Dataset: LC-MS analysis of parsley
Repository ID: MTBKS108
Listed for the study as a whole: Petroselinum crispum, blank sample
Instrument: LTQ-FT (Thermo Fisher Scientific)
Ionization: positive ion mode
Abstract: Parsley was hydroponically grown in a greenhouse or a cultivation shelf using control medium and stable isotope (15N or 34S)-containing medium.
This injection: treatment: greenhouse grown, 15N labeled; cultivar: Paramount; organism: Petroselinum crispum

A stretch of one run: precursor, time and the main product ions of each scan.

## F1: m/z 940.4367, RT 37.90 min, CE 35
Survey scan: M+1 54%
674.975:100 742.126:56 418.283:45 608.099:40 658.095:38 793.400:38 807.828:26 478.387:26 808.539:26 922.631:23 771.605:15

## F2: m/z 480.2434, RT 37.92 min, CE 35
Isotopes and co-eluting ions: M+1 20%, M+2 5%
423.293:100 462.337:37 294.872:31 437.414:20 445.127:19 264.932:18 258.889:15 319.354:14 341.193:12 300.731:12 471.555:11 273.119:10 255.168:10 301.366:10 229.095:9 461.457:9 430.497:8 226.875:7 321.916:7 375.180:7 346.250:6 348.137:6

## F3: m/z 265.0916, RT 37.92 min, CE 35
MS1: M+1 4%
247.126:100 229.024:44 175.024:21 163.065:8 145.129:6 250.298:5 210.926:4 235.188:4 133.023:4 149.096:4 219.167:3 156.914:3 237.146:3 102.960:3 108.930:3 151.069:3 131.887:2 189.051:2 116.986:2 171.180:2 91.090:2 161.163:2

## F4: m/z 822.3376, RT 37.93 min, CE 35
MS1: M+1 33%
622.995:100 422.257:43 780.623:15 329.226:12 676.210:12 694.281:11 600.073:8 662.348:7 608.293:7 644.292:6 660.478:5 788.432:5 406.715:5 747.974:5 511.334:5 436.269:5 693.117:5 630.015:4 734.250:4 562.653:3 464.362:3 648.510:3

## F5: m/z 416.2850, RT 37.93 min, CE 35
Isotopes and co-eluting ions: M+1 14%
371.169:100 244.939:8 228.963:7 127.031:4 398.468:4 253.185:3 205.215:3 328.191:3 357.013:3 308.338:3 295.295:3 387.214:2 253.795:2 147.127:2 176.115:2 177.043:1

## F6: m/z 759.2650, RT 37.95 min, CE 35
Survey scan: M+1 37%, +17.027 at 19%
741.305:100 288.145:79 289.247:57 579.108:54 669.535:49 416.787:46 541.182:39 421.212:38 715.297:36 287.129:33 425.002:33 579.795:27 410.200:24 626.950:23 671.377:22 697.366:19 693.547:19 449.142:16 407.329:16 576.969:14 658.178:13 474.123:13

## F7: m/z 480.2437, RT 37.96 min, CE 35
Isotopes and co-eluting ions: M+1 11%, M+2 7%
423.309:100 295.049:21 461.988:19 283.133:18 444.357:17 318.134:11 319.173:11 279.064:9 452.081:8 445.447:7 449.336:7 317.277:6 264.933:5 299.994:5 273.014:5 437.237:5 379.229:5 414.708:4 286.340:4 230.902:4 322.037:4 316.303:4

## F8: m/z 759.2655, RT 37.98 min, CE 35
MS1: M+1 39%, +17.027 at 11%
597.211:100 287.132:99 740.870:37 741.519:30 627.182:30 727.245:30 287.960:27 669.448:24 281.302:22 463.178:22 421.382:20 709.438:19 595.097:18 578.972:16 303.319:15 409.941:15 511.414:15 686.282:14 266.152:14 254.829:13 403.404:12 637.106:11

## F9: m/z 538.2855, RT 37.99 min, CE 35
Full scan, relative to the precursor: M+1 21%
209.126:100 377.445:75 520.422:66 521.133:53 226.916:44 191.217:37 519.671:37 502.291:33 495.233:30 323.009:29 479.410:27 529.952:26 419.473:25 494.383:18 371.250:18 319.264:16 501.265:16 476.705:15 375.296:14 492.706:14 515.369:13 285.044:13

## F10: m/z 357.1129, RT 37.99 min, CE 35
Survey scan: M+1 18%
339.391:100 338.161:49 137.045:46 338.763:43 293.036:28 311.040:24 297.148:22 299.263:19 327.106:15 231.089:13 117.881:12 329.291:12 315.383:12 284.932:12 239.201:12 342.149:11 326.206:10 203.064:9 274.894:9 321.187:8 109.051:8 205.044:7

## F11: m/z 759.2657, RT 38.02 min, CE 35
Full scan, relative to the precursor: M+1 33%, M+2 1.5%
741.179:100 289.252:79 597.009:63 287.033:60 583.463:51 314.966:37 515.291:26 571.356:25 573.243:23 281.265:23 429.420:22 582.460:22 450.959:22 491.745:21 715.122:20 329.129:19 368.270:18 627.312:17 685.419:16 711.255:16 347.181:16 411.364:15

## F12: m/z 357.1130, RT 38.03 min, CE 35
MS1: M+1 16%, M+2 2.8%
338.358:100 339.155:87 297.313:46 137.078:34 321.271:22 296.332:15 311.216:13 342.147:12 184.822:12 203.101:10 329.254:9 330.254:9 241.144:8 257.143:8 270.955:8 300.925:7 221.105:5 163.101:5 276.307:5 122.009:5 328.272:4 299.137:4

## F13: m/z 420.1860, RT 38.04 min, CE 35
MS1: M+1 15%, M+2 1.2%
295.034:100 222.899:55 258.842:49 270.925:23 294.244:18 258.104:15 240.968:14 252.904:8 132.950:5 150.050:5 204.954:5 288.097:4 276.992:3 217.087:3 270.103:3 401.181:3 160.881:2 174.963:2 144.952:2 252.301:2 127.006:2 239.142:2

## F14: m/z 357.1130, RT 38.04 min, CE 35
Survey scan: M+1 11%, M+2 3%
339.368:100 338.413:84 136.893:13 250.310:13 340.908:8 181.060:8 252.981:7 321.219:6 285.152:6 127.113:6 207.134:6 310.728:6 296.328:5 205.040:5 138.120:5 305.963:4 298.870:4 249.053:4 177.073:4 327.254:3 190.958:3 223.254:3

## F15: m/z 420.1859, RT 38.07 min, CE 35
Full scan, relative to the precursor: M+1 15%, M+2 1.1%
294.981:100 258.903:51 223.128:44 240.787:21 258.250:15 294.141:12 252.742:10 401.377:8 288.073:5 205.029:5 150.016:4 276.872:4 132.943:3 126.981:3 175.031:3 240.123:2 217.095:2 384.991:2 251.930:2 145.016:2 159.019:1 176.797:1

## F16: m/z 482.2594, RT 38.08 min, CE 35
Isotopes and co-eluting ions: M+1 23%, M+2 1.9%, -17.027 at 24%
464.315:100 277.243:74 261.194:71 276.286:65 424.376:61 302.928:44 465.085:41 260.153:31 447.253:25 416.311:21 332.705:21 152.940:20 319.921:17 294.805:16 205.045:15 425.353:15 446.383:13 473.398:11 237.869:9 285.268:8 274.933:7 211.048:7

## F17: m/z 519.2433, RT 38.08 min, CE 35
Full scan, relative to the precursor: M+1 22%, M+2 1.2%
254.125:100 253.102:80 501.306:22 271.042:20 306.934:16 483.095:10 357.200:8 239.214:7 207.180:4 247.121:4 389.165:4 189.191:3 465.237:3 427.909:3 365.086:3 338.780:3 255.059:2 235.046:2 379.414:2 225.147:2 474.866:2 323.098:2

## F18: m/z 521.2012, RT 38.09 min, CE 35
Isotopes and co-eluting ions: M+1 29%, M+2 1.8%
341.135:100 342.262:39 503.096:15 255.130:6 253.130:6 440.357:5 371.219:4 359.151:4 194.922:4 279.190:3 504.593:3 503.925:2 161.003:2 251.264:2 296.903:2 178.980:2 323.087:2 485.196:2 339.241:2 311.048:2 438.742:2 389.255:2

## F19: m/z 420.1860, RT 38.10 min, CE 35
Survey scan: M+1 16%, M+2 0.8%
294.988:100 258.827:53 223.079:48 402.678:33 270.943:23 294.270:20 401.752:13 257.973:12 239.921:7 270.161:6 276.961:6 252.994:6 132.979:5 205.043:5 288.160:4 174.950:3 150.071:3 161.075:3 241.267:2 192.968:2 235.032:2 126.969:1

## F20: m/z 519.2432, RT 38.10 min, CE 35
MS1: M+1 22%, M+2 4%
253.072:100 254.191:90 501.264:22 306.945:15 271.098:14 482.959:9 357.096:5 246.981:4 371.331:4 311.173:3 339.235:3 177.054:3 509.953:3 217.019:3 239.250:2 398.966:2 293.217:2 240.192:2 386.681:2 327.176:2 457.220:2 367.143:2

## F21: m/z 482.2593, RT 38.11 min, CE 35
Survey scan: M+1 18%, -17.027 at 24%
464.258:100 424.345:78 276.152:57 332.861:55 260.116:55 261.271:51 277.241:49 423.348:46 465.008:43 314.772:40 303.191:34 320.156:30 274.767:23 446.838:23 267.157:20 302.120:20 284.947:18 318.996:16 399.324:15 336.300:14 446.000:12 437.252:12

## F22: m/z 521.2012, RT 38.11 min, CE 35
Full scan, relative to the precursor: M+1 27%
341.168:100 342.222:26 503.077:16 439.125:6 195.165:6 255.042:6 440.266:5 371.178:5 311.347:4 359.234:4 253.225:4 352.802:4 323.228:4 163.024:3 309.124:3 177.052:3 161.096:3 220.849:3 191.006:3 239.198:2 254.223:2 329.295:2

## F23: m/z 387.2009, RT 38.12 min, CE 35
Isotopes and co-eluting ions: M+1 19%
167.018:100 340.393:89 211.076:56 369.269:45 368.389:39 343.316:38 225.140:24 341.288:17 326.289:16 329.090:11 285.027:8 262.119:7 359.118:7 274.208:7 266.097:6 323.102:6 361.125:5 207.180:5 360.144:5 319.147:4 135.031:4 165.022:4

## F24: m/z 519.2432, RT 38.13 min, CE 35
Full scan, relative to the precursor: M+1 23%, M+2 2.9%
253.081:100 254.158:97 501.129:24 271.064:14 306.864:12 246.861:6 239.126:6 356.953:6 475.277:4 332.835:4 335.293:4 399.088:3 457.978:3 501.876:2 431.369:2 240.120:2 397.254:2 344.361:2 378.969:2 193.164:2 365.866:2 336.924:1

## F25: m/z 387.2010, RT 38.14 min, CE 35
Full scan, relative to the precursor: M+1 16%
166.981:100 225.034:78 341.400:42 369.331:42 210.913:42 326.997:17 297.127:17 368.352:17 207.014:16 253.199:16 343.375:16 331.143:15 358.431:13 355.359:12 307.137:11 344.253:9 296.344:9 370.128:8 163.101:7 311.259:7 261.319:6 193.138:6

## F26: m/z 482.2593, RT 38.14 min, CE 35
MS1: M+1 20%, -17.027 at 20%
464.391:100 260.184:55 276.202:45 424.381:44 153.031:36 261.161:36 423.281:34 277.317:26 401.346:20 189.138:19 332.780:19 352.217:17 465.305:17 419.221:15 303.083:13 473.188:13 238.988:13 444.304:12 320.276:10 315.007:10 257.252:9 319.655:9

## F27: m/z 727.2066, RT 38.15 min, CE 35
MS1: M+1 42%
433.078:100 595.028:86 271.116:51 479.072:32 317.147:29 565.028:14 547.204:2 385.203:2 425.000:1 359.262:1

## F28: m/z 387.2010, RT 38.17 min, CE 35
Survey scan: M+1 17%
167.110:100 369.227:44 225.067:25 210.954:17 327.153:15 343.214:14 315.240:12 357.725:10 263.216:9 138.989:8 326.342:8 329.197:6 299.109:6 255.027:5 239.982:5 207.163:5 367.183:5 295.980:4 295.063:4 283.002:3 268.986:3 297.295:3

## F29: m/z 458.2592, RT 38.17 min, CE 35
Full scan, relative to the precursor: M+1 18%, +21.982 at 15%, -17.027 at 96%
440.306:100 221.026:37 373.651:36 414.350:31 441.270:20 296.016:18 210.237:17 350.004:16 204.031:16 448.653:15 270.953:14 289.150:12 386.302:12 367.933:12 400.443:11 326.089:11 339.082:10 285.261:10 392.420:10 290.976:9 363.000:9 276.303:8

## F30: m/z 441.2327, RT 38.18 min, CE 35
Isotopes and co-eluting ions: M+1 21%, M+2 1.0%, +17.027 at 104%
423.339:100 319.140:57 175.191:52 279.015:40 375.241:29 395.135:24 309.198:23 321.226:13 240.144:12 405.275:12 422.727:12 315.303:11 397.161:10 411.191:10 259.146:9 290.272:9 141.030:9 432.100:9 317.287:8 274.990:7 380.106:6 426.500:6

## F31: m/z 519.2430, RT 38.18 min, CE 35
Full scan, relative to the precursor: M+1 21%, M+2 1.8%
341.144:100 371.144:19 352.933:13 253.206:9 195.084:8 255.213:7 502.396:5 254.114:5 297.201:4 503.448:4 235.077:3 271.263:3 191.112:3 380.974:2 438.842:2 272.279:2 397.171:2 476.173:2 321.149:2 388.235:1 221.036:1 306.902:1

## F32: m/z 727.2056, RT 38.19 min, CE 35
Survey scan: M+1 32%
433.074:100 595.035:81 271.117:57 479.079:55 317.177:48 565.133:16 547.207:2 359.145:2 385.199:2 302.147:1 564.430:1 425.128:1

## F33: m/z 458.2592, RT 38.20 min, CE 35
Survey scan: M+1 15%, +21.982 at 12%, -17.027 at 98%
440.387:100 220.158:63 414.277:62 377.177:44 350.190:42 415.221:38 422.399:37 393.981:36 427.061:34 289.066:32 412.388:32 346.195:30 400.334:30 396.688:28 287.293:26 204.922:25 360.086:25 163.014:21 416.897:19 342.351:18 278.149:17 410.454:15

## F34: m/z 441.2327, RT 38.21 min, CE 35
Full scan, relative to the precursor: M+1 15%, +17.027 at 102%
423.276:100 319.199:33 174.984:32 375.146:23 309.237:21 368.101:13 267.274:13 302.998:11 162.954:11 383.290:9 279.118:9 301.022:8 261.251:8 205.171:7 377.130:6 177.097:6 427.202:6 405.097:6 395.166:6 379.283:6 422.660:5 404.493:5

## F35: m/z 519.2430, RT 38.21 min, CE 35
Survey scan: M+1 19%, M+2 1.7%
341.250:100 371.234:23 253.174:13 195.133:12 503.092:9 352.971:7 272.209:6 255.110:6 254.018:5 297.064:5 502.288:4 439.007:4 234.984:3 396.931:3 177.135:2 454.242:2 507.337:2 501.229:2 191.148:2 279.074:2 504.030:1 431.218:1

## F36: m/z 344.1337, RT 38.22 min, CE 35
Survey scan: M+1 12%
326.380:100 282.318:44 197.154:28 281.194:25 314.093:19 164.882:17 307.188:13 279.879:13 297.340:12 123.001:11 288.176:10 120.942:10 301.160:10 204.194:7 335.156:7 263.985:6 314.715:6 181.807:6 172.183:6 210.214:5 265.145:5 244.184:5

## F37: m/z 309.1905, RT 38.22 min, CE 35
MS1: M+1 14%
291.143:100 281.127:33 146.950:32 193.125:29 294.017:26 164.987:25 249.067:13 171.077:11 272.935:10 127.089:9 182.799:7 208.973:7 134.989:7 90.950:7 223.215:7 185.237:7 136.836:7 231.054:6 292.189:6 144.987:6 251.153:6 129.122:6

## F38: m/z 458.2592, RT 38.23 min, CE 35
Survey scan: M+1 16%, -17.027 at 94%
440.953:100 440.119:88 221.080:72 391.878:47 297.276:40 414.259:33 296.114:31 449.310:28 415.199:27 377.323:24 312.227:20 433.681:20 430.487:20 287.214:20 355.331:17 400.288:17 224.989:16 272.936:16 413.241:16 162.875:14 282.085:14 226.851:14

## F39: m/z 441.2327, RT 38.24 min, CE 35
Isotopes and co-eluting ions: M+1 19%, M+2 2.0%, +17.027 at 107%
423.211:100 174.975:37 319.289:30 375.319:21 279.194:20 309.043:18 405.253:12 305.269:12 295.287:11 163.091:11 284.831:10 432.074:10 395.028:8 280.207:7 387.059:6 381.871:6 400.394:6 383.463:6 359.232:6 361.262:6 376.180:5 373.089:5

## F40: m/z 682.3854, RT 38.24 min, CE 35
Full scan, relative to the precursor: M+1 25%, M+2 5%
503.197:100 459.325:2 415.190:2 309.151:2 397.155:2 265.061:2 485.214:1 353.115:1 220.918:1

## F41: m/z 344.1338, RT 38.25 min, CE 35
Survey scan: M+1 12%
325.278:100 165.031:81 327.192:40 282.223:32 181.962:26 147.004:25 297.312:15 284.087:14 308.148:10 215.060:9 263.075:8 180.157:7 286.241:7 334.739:7 309.314:7 289.692:6 301.246:6 172.144:6 118.029:6 237.146:5 106.033:5 285.354:5

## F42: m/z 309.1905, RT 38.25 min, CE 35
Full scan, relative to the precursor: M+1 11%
291.152:100 281.094:31 277.273:25 294.100:23 146.890:22 192.947:16 164.990:14 273.113:12 247.173:11 249.134:10 245.200:9 219.971:9 253.223:9 129.018:8 265.057:7 278.093:7 205.173:6 265.909:6 187.118:5 263.141:5 175.027:4 188.998:4

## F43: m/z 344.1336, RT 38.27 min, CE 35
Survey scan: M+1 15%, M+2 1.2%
326.728:100 164.924:77 325.401:13 146.918:12 326.070:9 309.056:5 182.052:2 179.961:2 163.009:1 308.237:1

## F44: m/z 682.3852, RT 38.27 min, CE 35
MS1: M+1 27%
503.169:100 415.196:2 459.234:2 309.130:2 397.173:2 353.098:1 485.259:1 265.106:1 220.923:1

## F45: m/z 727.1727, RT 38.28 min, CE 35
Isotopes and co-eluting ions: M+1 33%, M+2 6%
479.052:100 317.076:98 433.135:34 595.042:30 565.039:24 271.091:22 547.163:6 359.205:6 302.194:2 461.222:1 425.203:1 709.112:1

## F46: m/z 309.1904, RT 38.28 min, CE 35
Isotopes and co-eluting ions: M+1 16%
291.169:100 281.107:49 265.048:38 263.132:28 164.989:14 147.013:13 278.868:13 193.209:13 266.249:13 295.162:13 131.060:10 170.892:10 153.132:10 144.946:10 277.052:9 245.257:9 191.043:9 182.944:6 273.340:6 96.909:5 136.901:5 247.189:5

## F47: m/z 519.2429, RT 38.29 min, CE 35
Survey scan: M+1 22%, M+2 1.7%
341.188:100 371.137:93 352.893:13 161.090:13 503.158:11 195.104:10 253.176:9 325.044:8 271.054:7 272.032:6 254.210:5 297.234:4 191.110:4 396.908:4 388.146:4 255.088:3 501.276:3 503.856:3 511.294:3 320.891:3 502.038:3 439.142:3

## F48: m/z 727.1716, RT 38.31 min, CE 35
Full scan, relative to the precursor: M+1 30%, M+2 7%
317.088:100 479.067:79 565.172:19 433.120:15 595.048:11 271.175:9 547.032:7 359.088:6 302.143:2 461.185:2 564.534:2 383.189:1 425.282:1 529.116:1

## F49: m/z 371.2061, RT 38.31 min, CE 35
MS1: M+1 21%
353.242:100 203.134:78 209.198:62 133.014:44 343.138:40 325.014:25 264.997:25 190.937:22 283.262:22 176.963:19 297.131:17 321.358:17 335.043:16 294.961:11 281.057:11 220.930:11 352.134:11 153.114:10 114.113:10 123.021:8 132.109:8 289.252:8

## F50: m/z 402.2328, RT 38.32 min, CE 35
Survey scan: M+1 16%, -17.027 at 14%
385.121:100 367.012:2

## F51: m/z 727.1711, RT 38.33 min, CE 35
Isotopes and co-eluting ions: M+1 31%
317.110:100 479.038:72 565.007:16 359.070:7 547.122:7 433.187:7 595.061:4 271.057:4 302.056:2 461.255:2 425.147:1

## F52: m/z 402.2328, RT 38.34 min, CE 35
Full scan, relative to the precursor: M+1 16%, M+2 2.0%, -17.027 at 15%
385.155:100 367.023:2

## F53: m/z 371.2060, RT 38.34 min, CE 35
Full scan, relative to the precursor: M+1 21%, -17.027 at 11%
353.185:100 209.081:46 203.005:33 310.262:29 133.116:27 177.048:27 335.088:21 224.992:15 343.026:14 326.966:14 253.135:14 285.095:12 281.007:12 325.268:12 309.166:9 315.161:7 362.824:7 323.113:7 352.329:6 301.274:6 298.344:6 310.913:6

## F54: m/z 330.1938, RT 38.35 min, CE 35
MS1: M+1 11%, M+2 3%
105.981:100 311.206:97 101.935:61 315.848:31 268.305:27 286.999:27 240.130:25 300.920:23 228.079:23 266.140:22 271.284:20 211.956:20 288.295:18 298.087:14 163.098:12 232.272:12 137.958:11 245.919:11 302.070:10 251.714:9 182.090:9 292.352:9

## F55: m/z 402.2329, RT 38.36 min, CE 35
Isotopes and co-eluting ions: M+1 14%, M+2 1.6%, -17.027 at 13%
385.127:100 367.085:3

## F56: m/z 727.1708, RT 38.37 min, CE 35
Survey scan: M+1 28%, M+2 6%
317.107:100 318.147:57 479.046:54 480.073:51 565.049:16 566.041:14 359.221:8 360.232:6 548.172:5 547.143:4 302.003:4 271.153:3 433.231:2 710.058:2 595.119:2 709.157:2 462.095:2 434.158:1 426.063:1 461.140:1 521.084:1 425.102:1

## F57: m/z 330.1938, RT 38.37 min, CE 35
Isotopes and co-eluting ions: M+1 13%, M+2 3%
312.332:100 106.097:4 316.221:3 315.349:3 321.122:1

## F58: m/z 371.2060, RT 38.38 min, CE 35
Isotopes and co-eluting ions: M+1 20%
353.182:100 209.158:47 297.132:35 325.289:30 203.108:27 326.073:21 225.025:21 133.011:19 339.095:18 191.091:18 283.123:17 177.080:17 343.142:12 221.175:11 313.200:10 295.305:9 195.015:8 321.117:8 356.056:8 300.320:7 279.324:7 233.263:7

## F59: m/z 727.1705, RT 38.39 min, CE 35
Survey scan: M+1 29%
317.105:100 480.178:56 318.113:53 479.071:48 565.994:15 565.023:13 359.163:8 548.246:7 547.041:5 360.142:5 302.068:3 461.200:2 462.218:2 303.161:1 425.237:1

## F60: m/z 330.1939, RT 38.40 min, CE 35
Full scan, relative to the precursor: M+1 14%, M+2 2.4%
312.287:100 286.333:11 106.024:9 101.950:3 230.024:2 310.740:2 212.176:2 301.730:1 268.327:1 316.296:1
